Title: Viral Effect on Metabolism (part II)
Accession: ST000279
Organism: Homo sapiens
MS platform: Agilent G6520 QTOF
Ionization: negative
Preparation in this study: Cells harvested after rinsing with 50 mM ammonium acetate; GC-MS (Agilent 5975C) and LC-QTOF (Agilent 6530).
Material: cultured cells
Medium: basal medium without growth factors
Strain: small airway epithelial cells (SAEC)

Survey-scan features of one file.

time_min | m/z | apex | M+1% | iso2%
8.60 | 231.059 | 1.5e3 | - | -
8.61 | 152.938 | 1.7e3 | - | -
8.61 | 579.016 | 1.6e3 | - | -
8.61 | 444.973 | 1.2e3 | - | -
8.61 | 271.996 | 1.2e3 | - | -
8.63 | 521.058 | 3.3e3 | 23 | 81
8.63 | 581.006 | 1.9e3 | - | -
8.63 | 152.883 | 1.7e3 | - | -
8.63 | 269.249 | 1.2e3 | - | -
8.65 | 199.804 | 2.4e3 | - | -
8.65 | 180.998 | 2.3e3 | - | -
8.65 | 638.970 | 1.7e3 | - | -
8.65 | 270.797 | 1.4e3 | - | -
8.65 | 430.970 | 1.3e3 | - | -
8.65 | 427.125 | 1.3e3 | - | -
8.66 | 345.089 | 2.8e3 | - | -
8.66 | 186.042 | 2.0e3 | - | -
8.66 | 236.065 | 1.7e3 | - | -
8.68 | 225.081 | 2.6e3 | - | -
8.68 | 744.969 | 1.3e3 | - | -
8.68 | 781.138 | 1.2e3 | - | -
8.68 | 194.988 | 1.2e3 | - | -
8.70 | 250.038 | 1.5e3 | - | -
8.71 | 665.220 | 1.9e3 | 36 | -
8.71 | 723.181 | 1.5e3 | - | -
8.73 | 262.061 | 1.5e3 | - | -
8.73 | 532.062 | 1.4e3 | - | -
8.73 | 415.146 | 1.3e3 | - | -
8.76 | 289.072 | 1.7e3 | - | -
8.78 | 518.185 | 1.3e3 | - | -
8.81 | 318.047 | 1.3e3 | - | -
8.81 | 233.049 | 1.3e3 | - | -
8.83 | 299.056 | 3.6e3 | - | -
8.83 | 349.101 | 1.5e3 | - | -
8.83 | 732.180 | 1.3e3 | - | -
8.83 | 515.147 | 1.2e3 | - | -
8.86 | 265.024 | 1.2e3 | - | -
8.88 | 335.070 | 1.3e3 | - | -
8.88 | 309.081 | 1.2e3 | - | -
8.90 | 571.102 | 3.0e3 | - | -
8.90 | 214.039 | 2.4e3 | - | -
8.90 | 161.995 | 2.0e3 | - | -
8.90 | 365.264 | 1.3e3 | - | -
8.90 | 119.135 | 1.2e3 | - | -
8.95 | 889.142 | 1.4e3 | 40 | -
8.95 | 997.015 | 1.2e3 | - | -
8.96 | 674.221 | 2.8e3 | - | -
8.96 | 515.144 | 1.4e3 | - | -
8.96 | 289.075 | 1.3e3 | - | -
8.98 | 831.183 | 2.2e3 | - | -
8.98 | 573.100 | 1.9e3 | - | -
8.98 | 223.020 | 1.5e3 | - | -
8.98 | 774.228 | 1.2e3 | - | -
9.00 | 530.061 | 1.5e3 | - | -
9.00 | 833.182 | 1.4e3 | - | -
9.01 | 393.162 | 3.0e3 | - | -
9.01 | 364.115 | 2.7e3 | - | -
9.01 | 236.064 | 1.8e3 | - | -
9.01 | 579.153 | 1.3e3 | - | -
9.05 | 732.185 | 1.5e3 | - | -
9.06 | 394.158 | 1.2e3 | - | -
9.08 | 214.038 | 2.6e3 | - | -
9.11 | 909.382 | 1.6e3 | - | -
9.11 | 676.046 | 1.2e3 | - | -
9.11 | 194.057 | 1.2e3 | - | -
9.13 | 472.100 | 2.8e3 | 29 | -
9.13 | 411.049 | 2.1e3 | - | -
9.13 | 241.092 | 1.4e3 | - | -
9.15 | 113.035 | 1.7e3 | - | -
9.15 | 433.184 | 1.3e3 | - | -
9.15 | 156.071 | 1.2e3 | - | -
9.16 | 254.077 | 1.2e3 | - | -
9.16 | 262.065 | 1.2e3 | - | -
9.18 | 908.054 | 1.2e3 | - | -
9.20 | 474.115 | 1.7e3 | - | -
9.20 | 391.126 | 1.3e3 | - | -
9.20 | 189.008 | 1.2e3 | - | -
9.21 | 729.240 | 2.3e3 | - | -
9.21 | 223.022 | 1.5e3 | - | -
9.24 | 650.303 | 1.6e3 | - | -
9.24 | 276.049 | 1.6e3 | - | -
9.24 | 305.021 | 1.4e3 | - | -
9.24 | 311.169 | 1.2e3 | - | -
9.26 | 134.896 | 1.7e3 | - | -
9.26 | 931.364 | 1.4e3 | 52 | -
9.26 | 618.087 | 1.2e3 | - | -
9.28 | 275.048 | 1.3e3 | - | -
9.28 | 789.196 | 1.2e3 | - | -
9.29 | 457.150 | 1.2e3 | - | -
9.29 | 189.005 | 1.2e3 | - | -
9.29 | 386.821 | 1.2e3 | - | -
9.31 | 587.072 | 1.3e3 | - | -
9.31 | 651.298 | 1.2e3 | - | -
9.31 | 217.003 | 1.2e3 | - | -
9.33 | 197.807 | 3.7e3 | - | -
9.33 | 231.062 | 2.0e3 | - | -
9.33 | 316.062 | 1.7e3 | - | -
9.34 | 114.020 | 1.5e3 | - | -
9.36 | 529.116 | 1.6e3 | - | -
9.38 | 263.053 | 2.7e3 | - | -
